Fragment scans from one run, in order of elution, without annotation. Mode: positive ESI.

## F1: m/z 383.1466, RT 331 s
peaks <- data.frame(x = c(383.1460, 380.1141, 372.1218, 371.1052, 362.3057, 362.0984, 362.0605, 321.0717, 303.0514, 281.0779, 275.0765, 267.0732, 266.0676, 259.2888, 257.0657, 251.0733, 248.0399, 229.0849, 213.0542, 211.0731, 175.0384, 161.1351),
  rel_int = c(100, 7, 2, 14, 1, 3, 1, 2, 3, 2, 3, 3, 12, 1, 6, 1, 1, 3, 1, 2, 1, 1))

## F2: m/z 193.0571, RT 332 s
peaks <- data.frame(x = c(193.0546, 184.0570, 179.0407, 178.0250, 171.0139, 170.0397, 169.0645, 161.1799, 161.0359, 157.0666, 156.0256, 155.0919, 152.0291, 150.0352, 141.0698, 136.9307, 135.0445, 133.0452, 129.0683, 117.9964, 115.0277, 114.9723),
  rel_int = c(45, 13, 10, 7, 8, 87, 9, 9, 100, 8, 6, 5, 12, 5, 10, 4, 11, 5, 6, 6, 6, 4))

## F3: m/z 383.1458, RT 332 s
peaks <- data.frame(x = c(383.1472, 381.1171, 380.1056, 371.1070, 362.1042, 303.0644, 285.0370, 284.0930, 281.0810, 275.0713, 266.0704, 266.0074, 257.0574, 241.0989, 235.0579, 229.0915, 229.0665, 213.0517, 211.0762, 175.0394, 146.0827, 143.0258),
  rel_int = c(100, 1, 5, 14, 1, 1, 1, 2, 1, 2, 8, 1, 1, 1, 1, 1, 1, 1, 1, 2, 2, 1))

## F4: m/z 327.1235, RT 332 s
peaks <- data.frame(x = c(325.3338, 319.1025, 311.1218, 301.8941, 299.1274, 281.0756, 276.1193, 254.0594, 245.0500, 241.0289, 237.1281, 234.1693, 230.0856, 224.0558, 217.1171, 205.1044, 200.0615, 194.0795, 175.0364, 158.0104, 155.9678, 131.0864),
  rel_int = c(37, 40, 55, 36, 58, 100, 46, 37, 43, 42, 41, 42, 47, 35, 35, 39, 66, 45, 54, 61, 36, 36))

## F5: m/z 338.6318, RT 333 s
peaks <- data.frame(x = c(337.1038, 337.0539, 265.0905, 264.1203, 256.0866, 245.1333, 243.1331, 234.0889, 230.0864, 221.0824, 199.0396, 192.0697, 176.0241, 175.0678, 169.1005, 158.0132, 139.9978, 116.9856, 101.0588, 98.9752, 97.0993, 95.0519),
  rel_int = c(100, 10, 9, 7, 9, 10, 8, 28, 11, 8, 12, 7, 24, 8, 7, 24, 12, 11, 8, 35, 10, 8))

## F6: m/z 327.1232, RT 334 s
peaks <- data.frame(x = c(317.0950, 305.0691, 297.1092, 285.0402, 281.0830, 280.1902, 271.0931, 265.0894, 265.0569, 263.0031, 257.0869, 254.0570, 243.0155, 236.0681, 231.0184, 229.0554, 225.0846, 217.0496, 216.9423, 199.0898, 158.0149, 98.9780),
  rel_int = c(57, 98, 63, 81, 100, 56, 59, 78, 59, 54, 63, 67, 61, 70, 56, 83, 50, 63, 59, 54, 91, 59))

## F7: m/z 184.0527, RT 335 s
peaks <- data.frame(x = c(184.0534, 182.0507, 179.0486, 178.0149, 175.0361, 173.9698, 170.0420, 165.0012, 161.0358, 159.9667, 156.1377, 155.0586, 152.0326, 143.0274, 141.9569, 131.9729, 128.0661, 114.9670, 113.9607, 96.9918, 85.1030, 84.9577),
  rel_int = c(22, 19, 29, 8, 5, 11, 100, 8, 73, 31, 6, 6, 15, 21, 20, 7, 10, 6, 10, 8, 8, 7))

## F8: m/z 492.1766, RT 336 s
peaks <- data.frame(x = c(447.3453, 330.0504, 285.1104, 283.1101, 282.1076, 269.0805, 266.0703, 265.1002, 264.0989, 258.0755, 256.0953, 251.0697, 243.0555, 229.0848, 203.0734, 187.0389, 175.0329, 145.0663, 123.0755),
  rel_int = c(4, 3, 3, 4, 18, 9, 3, 17, 100, 6, 4, 16, 5, 4, 3, 5, 5, 4, 4))

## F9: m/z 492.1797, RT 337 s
peaks <- data.frame(x = c(490.2258, 490.1829, 489.2257, 471.4984, 445.2398, 404.9451, 376.9739, 371.3145, 357.8106, 316.8557, 305.1330, 285.1161, 283.1109, 282.1167, 270.1004, 269.0740, 265.1029, 264.0984, 251.0699, 242.1134),
  rel_int = c(21, 5, 37, 3, 3, 3, 3, 4, 4, 4, 3, 6, 5, 15, 4, 8, 15, 100, 14, 3))

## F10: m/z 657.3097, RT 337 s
peaks <- data.frame(x = c(657.3080, 504.5919, 490.5626, 453.2083, 413.1775, 412.8185, 374.9094, 374.1816, 359.2513, 333.1005, 313.1139, 267.1151, 245.1464, 245.1067, 232.0745, 227.0883, 209.0779, 187.0977, 182.1026, 169.0850, 160.0847, 139.1115),
  rel_int = c(100, 3, 3, 11, 19, 3, 3, 5, 3, 3, 3, 5, 4, 3, 3, 8, 4, 4, 3, 4, 3, 3))

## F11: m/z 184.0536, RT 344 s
peaks <- data.frame(x = c(182.0350, 179.0466, 177.9775, 170.0427, 164.1534, 161.0372, 159.9716, 158.0367, 155.0842, 152.0283, 143.9994, 142.9821, 141.9575, 133.9796, 133.0438, 132.9974, 117.9792, 115.9781, 115.0254, 113.9617, 105.0401, 97.9655),
  rel_int = c(20, 83, 18, 64, 22, 71, 100, 25, 22, 51, 18, 43, 23, 28, 30, 18, 17, 22, 28, 55, 24, 26))

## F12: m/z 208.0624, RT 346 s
peaks <- data.frame(x = c(208.0661, 206.0617, 201.0528, 200.1560, 200.0454, 199.0630, 198.0692, 197.0558, 194.1595, 194.0511, 191.1735, 185.0458, 184.9672, 176.0389, 172.8757, 170.0270, 163.0515, 160.0248, 147.0231, 143.9953, 125.9849, 102.9682),
  rel_int = c(52, 8, 6, 5, 5, 12, 6, 18, 4, 44, 5, 100, 5, 12, 4, 5, 6, 5, 7, 15, 6, 6))

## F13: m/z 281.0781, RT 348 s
peaks <- data.frame(x = c(281.0783),
  rel_int = c(100))

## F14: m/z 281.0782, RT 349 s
peaks <- data.frame(x = c(281.0779, 196.1107, 181.0871),
  rel_int = c(100, 2, 2))

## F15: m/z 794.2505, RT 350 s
peaks <- data.frame(x = c(540.1718, 539.1685, 536.6628, 536.1603, 425.1273, 416.1219, 305.0868, 299.0896, 282.0817, 281.0779),
  rel_int = c(6, 41, 13, 14, 5, 12, 6, 21, 13, 100))

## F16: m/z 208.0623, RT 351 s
peaks <- data.frame(x = c(208.0623, 202.9794, 199.0666, 198.0383, 194.0510, 185.2157, 185.0464, 181.0335, 169.0596, 167.0355, 165.0426, 163.0551, 163.0065, 162.0040, 157.9838, 147.0207, 143.9981, 143.0872, 142.0783, 133.0264, 128.0564, 85.9644),
  rel_int = c(100, 13, 18, 8, 50, 8, 72, 6, 6, 17, 6, 8, 6, 11, 9, 7, 23, 7, 7, 8, 7, 7))

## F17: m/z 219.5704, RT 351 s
peaks <- data.frame(x = c(215.0245, 208.0620, 207.0416, 206.0502, 200.9268, 196.0335, 195.8454, 188.9715, 185.0482, 178.9982, 175.1507, 171.0246, 158.0231, 151.1113, 147.1193, 135.0822, 128.9450, 123.1119, 114.9731, 113.9633, 109.0965, 88.9681),
  rel_int = c(18, 34, 100, 14, 17, 13, 13, 12, 24, 13, 11, 12, 13, 9, 11, 10, 26, 11, 20, 12, 9, 10))

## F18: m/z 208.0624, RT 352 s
peaks <- data.frame(x = c(208.0603, 206.0598, 206.0403, 199.1904, 199.0580, 197.0651, 194.0518, 185.0952, 185.0451, 184.9662, 176.9819, 176.0375, 175.9807, 172.0064, 167.0808, 167.0073, 165.1139, 162.0175, 143.9884, 133.0397, 102.9692, 84.9602),
  rel_int = c(32, 18, 13, 12, 28, 19, 71, 16, 100, 11, 12, 25, 12, 18, 15, 16, 9, 22, 27, 15, 16, 24))

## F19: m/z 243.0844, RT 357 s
peaks <- data.frame(x = c(233.9185, 233.0742, 229.0809, 227.0633, 221.0126, 219.9893, 213.0546, 201.0775, 199.0784, 189.0510, 188.0653, 175.0733, 175.0370, 172.0847, 164.0190, 163.0395, 125.1337, 115.9985, 113.9625, 105.0372, 95.0852, 90.9486),
  rel_int = c(33, 32, 43, 60, 30, 41, 56, 41, 38, 60, 47, 31, 100, 52, 31, 31, 38, 48, 30, 33, 30, 29))

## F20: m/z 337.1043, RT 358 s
peaks <- data.frame(x = c(337.1011, 310.0750, 308.0665, 295.0496, 294.9191, 293.8753, 287.1204, 283.0743, 278.8956, 269.1322, 239.0343, 235.0922, 230.0829, 229.0833, 219.1748, 210.9610, 184.0743, 173.0556, 163.0694, 143.0855, 117.9976, 96.0861),
  rel_int = c(100, 16, 10, 9, 12, 9, 8, 8, 9, 9, 8, 13, 8, 9, 11, 8, 8, 10, 8, 13, 8, 8))

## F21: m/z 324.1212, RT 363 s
peaks <- data.frame(x = c(324.1213, 312.0945, 309.0980, 306.1342, 299.0977, 295.0764, 294.0777, 292.1013, 289.0911, 283.0948, 281.0795, 280.0831, 273.0845, 273.0352, 269.0706, 268.0607, 266.0866, 265.0826, 262.0808, 261.2156, 223.0936, 200.9526),
  rel_int = c(100, 2, 3, 2, 4, 3, 15, 3, 2, 3, 6, 10, 3, 2, 3, 11, 6, 6, 5, 2, 3, 3))

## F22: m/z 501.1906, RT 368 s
peaks <- data.frame(x = c(274.0686, 273.0627, 272.0543, 260.0988, 259.0961, 245.0631, 244.1039, 244.0607, 243.1010, 217.0488, 205.0502, 200.1066, 189.0546),
  rel_int = c(10, 51, 28, 14, 100, 4, 4, 12, 17, 8, 4, 6, 9))

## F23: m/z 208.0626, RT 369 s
peaks <- data.frame(x = c(208.0606, 205.0451, 199.2264, 199.0589, 197.0590, 194.0509, 189.0638, 187.0339, 186.0468, 185.0472, 176.0411, 167.0729, 167.0364, 167.0037, 162.0087, 158.0243, 153.0680, 144.0210, 139.0407, 138.0165, 125.9839, 84.9591),
  rel_int = c(17, 5, 4, 11, 5, 47, 5, 4, 7, 84, 100, 4, 22, 4, 4, 5, 4, 5, 4, 5, 4, 5))

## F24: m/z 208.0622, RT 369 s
peaks <- data.frame(x = c(208.0614, 197.0585, 194.0505, 194.0216, 190.0299, 187.0444, 185.2246, 185.0443, 177.0273, 176.2204, 176.1932, 176.0414, 171.0476, 167.0357, 163.0334, 158.0409, 157.0510, 156.0280, 147.0180, 143.9965, 134.0325, 134.0112),
  rel_int = c(17, 6, 15, 7, 4, 5, 5, 70, 5, 7, 5, 100, 5, 21, 5, 7, 4, 7, 6, 5, 4, 5))

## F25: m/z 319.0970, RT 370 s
peaks <- data.frame(x = c(317.1199, 315.0693, 308.0912, 305.0864, 299.0822, 297.0831, 296.0811, 287.3068, 287.0745, 281.0784, 278.0683, 275.0556, 272.0503, 260.0948, 259.0947, 244.0710, 241.0867, 229.0515, 205.0496, 189.0565, 181.0637, 176.0371),
  rel_int = c(21, 9, 8, 100, 13, 7, 84, 6, 37, 59, 11, 6, 7, 12, 46, 9, 12, 10, 14, 7, 6, 8))

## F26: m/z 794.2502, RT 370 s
peaks <- data.frame(x = c(540.1679, 539.1710, 300.0910, 299.0892, 282.0787, 281.0782),
  rel_int = c(6, 30, 6, 29, 12, 100))

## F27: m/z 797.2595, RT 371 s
peaks <- data.frame(x = c(540.1688, 539.1675, 299.0888, 282.0816, 281.0786),
  rel_int = c(14, 37, 37, 17, 100))

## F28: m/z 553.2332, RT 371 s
peaks <- data.frame(x = c(553.2333, 551.2322, 551.1432, 550.2048, 497.2057, 496.1948, 495.3646, 495.1927, 481.1782, 480.1685, 479.1667, 477.1810, 465.1427, 465.0869, 463.1516, 462.1617, 449.1538, 395.0945, 298.0614, 285.0631, 209.1223, 193.0919),
  rel_int = c(94, 10, 5, 9, 8, 23, 5, 100, 7, 42, 13, 10, 30, 6, 8, 7, 9, 5, 7, 6, 5, 6))

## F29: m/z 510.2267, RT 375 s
peaks <- data.frame(x = c(510.2287, 493.2179, 492.2089, 474.2094, 464.2224, 421.1717, 420.1587, 406.1425, 367.1232, 333.1144, 299.0855, 286.1219, 282.0771, 281.0765, 280.1289, 265.1444, 264.1294, 251.0656, 229.0905, 213.0560, 210.0955, 182.0977),
  rel_int = c(100, 7, 27, 10, 7, 7, 20, 7, 7, 7, 13, 16, 11, 39, 29, 6, 10, 22, 7, 12, 9, 7))

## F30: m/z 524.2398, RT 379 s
peaks <- data.frame(x = c(522.2020, 521.2103, 299.0920, 281.1335, 281.0795, 280.1302, 268.1009, 267.0992),
  rel_int = c(4, 7, 7, 14, 21, 100, 9, 81))

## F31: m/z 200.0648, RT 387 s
peaks <- data.frame(x = c(200.0655, 198.0627, 197.8673, 195.0444, 190.7979, 189.0647, 186.0522, 184.0575, 177.9338, 177.0482, 176.9728, 176.0093, 175.9806, 171.0523, 165.0653, 161.0354, 156.0900, 155.0447, 153.9541, 147.0482, 139.0249, 129.0278),
  rel_int = c(81, 21, 14, 14, 11, 10, 23, 14, 12, 100, 24, 19, 10, 11, 24, 12, 10, 14, 10, 13, 10, 10))

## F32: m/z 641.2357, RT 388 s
peaks <- data.frame(x = c(620.0323, 599.1829, 582.2811, 566.9803, 522.1856, 428.8828, 401.1554, 400.1457, 399.1411, 398.1656, 397.1613, 352.1203, 351.1195, 339.0433, 316.0885, 315.0834, 298.0737, 297.0725, 268.0597, 234.0877, 233.0796, 205.0481),
  rel_int = c(4, 5, 4, 6, 6, 4, 4, 9, 100, 4, 20, 4, 13, 4, 7, 17, 7, 37, 4, 4, 11, 4))

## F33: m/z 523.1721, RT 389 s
peaks <- data.frame(x = c(523.1793, 520.2215, 520.1937, 507.4984, 499.4838, 498.4977, 480.0075, 439.9447, 437.1060, 429.4270, 299.0913, 281.0778, 271.9839, 266.0876, 265.0853, 264.1443, 258.9498, 243.0463, 223.1444, 214.9279, 212.9177, 180.0812),
  rel_int = c(33, 20, 15, 52, 13, 27, 12, 14, 14, 14, 20, 100, 12, 18, 30, 15, 13, 13, 16, 14, 13, 14))

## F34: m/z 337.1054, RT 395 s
peaks <- data.frame(x = c(335.1593, 330.1129, 325.1361, 325.1050, 314.0973, 307.0919, 298.0269, 280.1005, 251.9044, 251.0610, 246.1826, 230.1574, 229.0868, 217.1541, 215.8715, 213.0989, 209.0596, 187.0736, 176.0219, 172.0780, 153.0580, 145.0626),
  rel_int = c(57, 53, 49, 45, 100, 92, 43, 51, 70, 47, 59, 43, 70, 45, 45, 64, 45, 47, 55, 43, 43, 64))

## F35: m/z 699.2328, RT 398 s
peaks <- data.frame(x = c(671.1179, 655.1296, 648.5656, 417.1505, 416.1039, 401.0741, 394.1236, 382.1598, 377.1115, 376.1173, 376.0627, 375.1011, 365.1462, 365.1167, 355.1372, 347.1099, 346.1048, 326.1291, 325.1277, 324.1234, 308.0923, 268.0607),
  rel_int = c(9, 6, 6, 10, 12, 8, 10, 7, 14, 98, 9, 7, 9, 7, 7, 30, 100, 7, 30, 81, 11, 6))

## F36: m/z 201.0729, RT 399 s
peaks <- data.frame(x = c(201.0751, 194.9933, 192.0685, 187.0644, 187.0274, 186.0912, 178.2139, 178.0564, 177.9585, 176.9767, 175.9442, 175.0287, 173.0294, 167.0802, 158.9680, 157.0518, 151.0456, 149.0339, 146.9330, 138.9460, 129.0327, 119.0846),
  rel_int = c(44, 13, 6, 45, 7, 8, 8, 100, 5, 17, 5, 5, 6, 9, 25, 7, 6, 9, 7, 6, 6, 6))

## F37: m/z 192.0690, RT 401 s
peaks <- data.frame(x = c(190.0665, 188.0720, 187.0614, 185.9581, 185.0955, 181.0594, 180.7980, 179.0567, 178.0569, 173.0931, 169.0628, 169.0504, 169.0256, 168.9769, 167.9712, 149.0348, 125.9603, 111.0190),
  rel_int = c(20, 7, 42, 6, 7, 10, 9, 14, 100, 5, 6, 5, 7, 5, 5, 4, 6, 10))

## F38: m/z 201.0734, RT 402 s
peaks <- data.frame(x = c(201.0710, 192.0596, 190.0548, 187.0644, 184.9743, 182.1582, 178.9712, 178.0564, 177.0395, 176.9751, 175.0352, 170.0440, 169.0504, 167.1067, 159.0335, 158.9731, 158.9570, 156.0791, 148.0421, 141.1266, 140.0159, 114.9679),
  rel_int = c(68, 15, 11, 23, 15, 10, 8, 100, 13, 49, 12, 13, 23, 16, 8, 18, 10, 13, 19, 15, 10, 10))

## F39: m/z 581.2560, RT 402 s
peaks <- data.frame(x = c(581.2598, 579.2589, 579.1639, 526.2885, 509.2651, 496.8235, 435.1873, 411.2456, 395.1661, 391.0614, 355.1375, 338.0962, 337.1034, 337.0691, 324.1613, 310.1080, 300.1107, 227.1248, 227.0866, 225.0276, 209.0877, 169.0465),
  rel_int = c(100, 19, 3, 1, 2, 1, 1, 1, 3, 2, 6, 2, 5, 1, 1, 1, 1, 3, 2, 1, 2, 2))

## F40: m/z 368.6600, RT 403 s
peaks <- data.frame(x = c(366.1528, 365.0857, 357.1535, 354.0892, 349.2396, 339.0648, 331.1854, 322.0594, 308.0906, 307.1570, 307.1078, 306.0738, 293.1833, 293.0663, 216.0377, 214.0425, 213.0532, 203.0986, 179.0643, 177.0390, 124.0124, 85.0636),
  rel_int = c(57, 35, 80, 38, 54, 82, 36, 45, 40, 33, 34, 52, 34, 100, 49, 36, 33, 36, 51, 34, 35, 66))

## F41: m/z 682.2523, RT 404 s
peaks <- data.frame(x = c(682.2622, 679.2717, 678.2375, 677.2390, 661.2305, 660.2481, 659.2377, 511.1628, 467.1708, 439.1844, 431.1028, 365.1455, 313.1013, 302.1875, 297.1655, 271.0921, 257.1143, 213.0528, 187.0972, 143.0889, 119.0844, 99.9886),
  rel_int = c(10, 7, 11, 17, 13, 36, 100, 7, 7, 8, 7, 7, 7, 7, 6, 8, 7, 6, 7, 6, 11, 7))

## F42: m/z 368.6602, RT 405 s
peaks <- data.frame(x = c(357.2457, 350.1020, 349.2307, 340.0626, 339.0608, 337.0820, 331.2269, 324.0853, 313.1429, 308.0954, 307.0792, 306.1616, 293.0676, 284.0469, 280.0863, 255.0395, 224.9758, 218.0790, 216.0314, 166.0848, 134.9916, 123.1129),
  rel_int = c(18, 25, 47, 33, 100, 36, 21, 30, 29, 58, 32, 16, 54, 19, 16, 16, 16, 16, 16, 17, 16, 24))

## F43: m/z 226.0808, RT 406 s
peaks <- data.frame(x = c(224.0756, 221.0765, 215.1490, 215.0785, 215.0463, 214.0526, 213.0544, 212.0713, 206.0657, 203.0677, 201.9905, 194.0558, 186.0635, 185.0653, 184.0418, 175.0367, 174.0356, 169.0492, 159.0400, 158.0708, 148.0307, 127.9744),
  rel_int = c(12, 12, 8, 25, 16, 23, 8, 43, 9, 100, 8, 8, 9, 12, 15, 30, 10, 8, 9, 14, 8, 8))

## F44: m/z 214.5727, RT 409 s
peaks <- data.frame(x = c(213.0551, 212.2636, 212.0656, 203.0633, 202.9529, 195.0873, 195.0680, 185.0446, 184.0591, 175.0307, 173.0418, 170.1050, 170.0385, 169.1023, 167.0657, 162.0047, 152.0616, 148.9791, 144.0002, 141.0695, 125.9845, 84.9572),
  rel_int = c(33, 16, 41, 100, 11, 9, 10, 8, 13, 13, 9, 11, 11, 9, 9, 16, 10, 9, 15, 20, 16, 24))

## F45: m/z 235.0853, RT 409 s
peaks <- data.frame(x = c(235.0876, 231.9391, 231.0224, 228.0697, 226.0730, 221.0731, 217.7591, 214.7551, 212.0673, 211.0836, 210.9529, 208.0882, 207.1068, 206.0782, 203.7733, 203.0662, 195.0936, 167.0334, 165.0300, 122.0974, 109.0995, 109.0639),
  rel_int = c(14, 9, 8, 10, 12, 9, 10, 10, 68, 8, 10, 19, 11, 14, 10, 100, 9, 10, 17, 9, 10, 8))

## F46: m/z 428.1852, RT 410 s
peaks <- data.frame(x = c(428.1856, 414.9083, 372.1374, 370.1162, 348.0408, 319.1321, 306.0736, 304.0557, 267.1599, 266.1540, 253.0876, 239.0740, 236.0967, 236.0472, 229.0887, 213.0571, 210.0934, 201.1133, 200.1057, 185.0848, 184.0755, 175.0253),
  rel_int = c(75, 5, 10, 5, 5, 19, 14, 10, 8, 11, 5, 7, 5, 6, 5, 6, 6, 6, 100, 11, 6, 6))

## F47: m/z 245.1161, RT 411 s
peaks <- data.frame(x = c(245.1200, 243.0747, 241.0788, 232.0750, 230.9285, 229.0680, 227.1829, 218.0743, 215.0641, 213.1118, 194.0373, 190.0554, 189.0535, 187.0323, 184.0504, 174.0465, 174.0086, 172.0588, 161.0585, 147.1190, 136.0542, 131.0485),
  rel_int = c(100, 8, 9, 18, 8, 9, 11, 15, 11, 8, 8, 7, 42, 8, 7, 7, 11, 9, 9, 8, 12, 11))

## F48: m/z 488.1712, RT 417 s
peaks <- data.frame(x = c(488.1685, 472.1753, 471.1865, 470.1728, 430.9705, 396.8414, 273.0592, 272.0540, 272.0179, 264.0964, 259.0965, 255.1120, 251.0683, 245.0434, 244.0595, 243.1734, 243.1047, 213.0561, 202.0033, 201.0831, 197.1206, 147.1124),
  rel_int = c(92, 5, 15, 6, 7, 5, 16, 100, 5, 6, 10, 5, 9, 5, 50, 5, 10, 6, 5, 5, 5, 8))

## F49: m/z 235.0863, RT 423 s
peaks <- data.frame(x = c(235.0860, 226.0815, 215.0720, 214.0572, 212.0711, 203.0654, 200.1045, 194.0600, 192.9483, 191.0436, 187.0382, 184.0228, 175.0331, 174.9524, 170.0483, 168.0602, 166.0307, 165.9515, 161.0142, 151.0200, 124.0158, 99.0815),
  rel_int = c(69, 18, 12, 11, 22, 68, 12, 13, 11, 9, 10, 23, 100, 8, 9, 8, 16, 12, 9, 9, 9, 9))

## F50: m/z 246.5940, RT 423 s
peaks <- data.frame(x = c(240.9472, 239.9302, 236.0852, 235.0881, 232.9303, 229.0914, 224.0714, 221.1199, 212.1470, 212.0776, 212.0469, 206.0223, 203.0642, 193.0388, 189.0557, 187.0427, 185.0456, 177.0458, 175.0312, 168.0604, 158.8179, 131.0479),
  rel_int = c(29, 23, 22, 85, 23, 36, 28, 22, 32, 29, 26, 26, 21, 51, 100, 48, 28, 20, 50, 27, 36, 23))

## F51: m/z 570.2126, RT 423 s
peaks <- data.frame(x = c(570.2134, 567.2242, 554.2171, 498.2087, 497.2054, 339.1087, 338.1020, 325.1286, 313.2780, 313.1458, 311.1107, 310.1085, 310.0753, 287.0731, 286.0714, 270.0743, 269.1703, 268.1673, 259.0928, 258.0766, 257.0793, 250.1642),
  rel_int = c(100, 4, 5, 5, 6, 9, 29, 5, 5, 15, 10, 23, 4, 4, 6, 6, 5, 17, 6, 4, 11, 5))

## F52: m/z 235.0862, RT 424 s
peaks <- data.frame(x = c(235.0839, 226.0752, 215.0748, 214.0612, 212.0683, 211.0731, 203.0659, 194.0628, 193.0404, 184.0398, 183.0798, 176.1495, 175.9706, 175.0948, 175.0346, 175.0093, 166.0280, 161.0349, 149.0113, 125.0069, 121.0640, 116.0605),
  rel_int = c(94, 10, 9, 9, 35, 22, 61, 29, 18, 100, 29, 9, 12, 9, 90, 10, 17, 20, 11, 10, 8, 16))

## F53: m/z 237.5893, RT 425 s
peaks <- data.frame(x = c(235.0867, 227.0769, 221.0823, 215.0791, 212.0692, 211.0723, 203.0660, 203.0365, 194.0623, 193.0442, 188.0334, 186.0423, 185.0598, 184.0392, 176.0305, 175.0343, 166.0294, 161.0363, 155.0871, 152.0338, 151.0236, 147.0398),
  rel_int = c(71, 6, 18, 12, 8, 12, 80, 9, 8, 7, 8, 11, 6, 83, 8, 100, 12, 29, 8, 12, 6, 7))

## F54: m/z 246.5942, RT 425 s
peaks <- data.frame(x = c(245.0787, 241.1667, 241.0521, 239.9377, 234.0706, 233.0814, 227.0255, 225.0735, 217.9327, 215.0753, 214.0517, 212.0532, 206.0260, 203.0763, 194.0176, 189.0492, 188.9942, 185.0260, 161.0595, 147.0371, 132.0548, 129.0619),
  rel_int = c(53, 36, 30, 31, 63, 45, 29, 45, 35, 73, 30, 31, 53, 30, 40, 100, 43, 39, 28, 39, 30, 34))

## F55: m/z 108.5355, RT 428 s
peaks <- data.frame(x = c(105.0148, 97.9509, 87.0042),
  rel_int = c(43, 36, 100))

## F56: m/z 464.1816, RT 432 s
peaks <- data.frame(x = c(464.1846, 446.1938, 425.9243, 424.1590, 409.9244, 405.1833, 381.2989, 381.2161, 378.3688, 353.2690, 335.1519, 327.1654, 300.0605, 282.0937, 266.0923, 265.0797, 239.9443, 224.1005, 200.9229, 199.1172, 123.1138, 87.9070),
  rel_int = c(100, 11, 10, 10, 10, 10, 9, 10, 8, 9, 8, 9, 12, 10, 11, 24, 8, 10, 10, 16, 8, 9))

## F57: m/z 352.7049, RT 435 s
peaks <- data.frame(x = c(351.1808, 351.0841, 349.0580, 349.0353, 339.1167, 336.0846, 324.0828, 323.1921, 323.1512, 309.6944, 299.9021, 291.1566, 285.0622, 284.0534, 253.0364, 244.0672, 235.0253, 179.0695, 177.0327, 173.0251, 99.0805, 90.9754),
  rel_int = c(54, 50, 54, 60, 100, 50, 63, 73, 58, 48, 62, 56, 62, 48, 48, 60, 58, 83, 52, 58, 60, 60))

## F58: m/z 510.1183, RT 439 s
peaks <- data.frame(x = c(510.1176, 508.0875, 507.2772, 493.1106, 492.1119, 483.1258, 482.1192, 477.0899, 466.1201, 465.1235, 464.1263, 451.1033, 450.1034, 440.4604, 439.1093, 424.3491, 313.1372, 295.2423, 284.1690, 281.0734, 213.0555, 182.0964),
  rel_int = c(100, 4, 7, 7, 12, 19, 49, 4, 6, 22, 5, 9, 9, 4, 4, 5, 4, 4, 4, 4, 8, 4))

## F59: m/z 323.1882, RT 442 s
peaks <- data.frame(x = c(323.1902, 321.2398, 314.9047, 314.1785, 309.0973, 308.9256, 305.1468, 299.1766, 294.0773, 293.1007, 281.0795, 272.1238, 268.0571, 265.8376, 256.0591, 245.8754, 213.0655, 181.0828, 178.0483, 177.0426, 161.0888, 145.0274),
  rel_int = c(58, 36, 59, 56, 52, 38, 38, 38, 95, 39, 100, 39, 45, 49, 39, 38, 40, 38, 38, 72, 40, 39))

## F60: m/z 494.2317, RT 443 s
peaks <- data.frame(x = c(494.2321, 492.1820, 477.2216, 476.2158, 457.8100, 451.9793, 421.8608, 421.2178, 416.8372, 336.2981, 291.2997, 286.0746, 266.1584, 260.1365, 251.0674, 241.1022, 213.0525, 183.0807, 170.0920, 167.0706, 166.0465, 134.1052),
  rel_int = c(100, 18, 16, 31, 17, 16, 18, 23, 16, 17, 17, 20, 36, 20, 21, 19, 56, 19, 15, 15, 15, 16))

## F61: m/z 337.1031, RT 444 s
peaks <- data.frame(x = c(337.1036, 335.2243, 332.6968, 323.6911, 323.1917, 315.1840, 314.6759, 307.1017, 297.8898, 287.1549, 284.1107, 281.0654, 268.1278, 252.1361, 245.0747, 228.1289, 211.1526, 203.0419, 195.0564, 177.0412, 155.0038, 135.1182),
  rel_int = c(100, 13, 13, 24, 14, 14, 15, 13, 13, 12, 11, 10, 12, 14, 17, 16, 21, 10, 24, 27, 15, 17))

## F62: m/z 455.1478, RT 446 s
peaks <- data.frame(x = c(455.1484, 361.0695, 351.1874, 307.2174, 293.1207, 282.1137, 281.1174, 281.0900, 267.0996, 255.1024, 253.0854, 241.0878, 229.0865, 215.0709, 213.0299, 202.8179, 200.0464, 189.0537, 187.0382, 186.0613, 175.0399, 159.0421),
  rel_int = c(100, 9, 3, 4, 4, 4, 19, 4, 12, 4, 5, 3, 3, 35, 3, 3, 3, 4, 4, 3, 25, 5))

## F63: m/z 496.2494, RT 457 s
peaks <- data.frame(x = c(496.2470, 494.2362, 494.1739, 493.2212, 479.2338, 478.2323, 477.2272, 476.2201, 452.1307, 420.1638, 370.1464, 354.1101, 269.1789, 268.1720, 268.0630, 266.1475, 250.1575, 240.1727, 235.1320, 234.1251, 189.0507, 184.1098),
  rel_int = c(77, 100, 13, 9, 11, 22, 16, 56, 20, 16, 10, 10, 16, 15, 11, 10, 35, 12, 9, 14, 9, 9))

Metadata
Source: Citrus sinensis
Instrument: maXis 4G
Preparation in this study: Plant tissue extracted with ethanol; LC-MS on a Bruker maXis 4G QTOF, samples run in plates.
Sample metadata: material: Roots; strain: Hamlin
Dataset: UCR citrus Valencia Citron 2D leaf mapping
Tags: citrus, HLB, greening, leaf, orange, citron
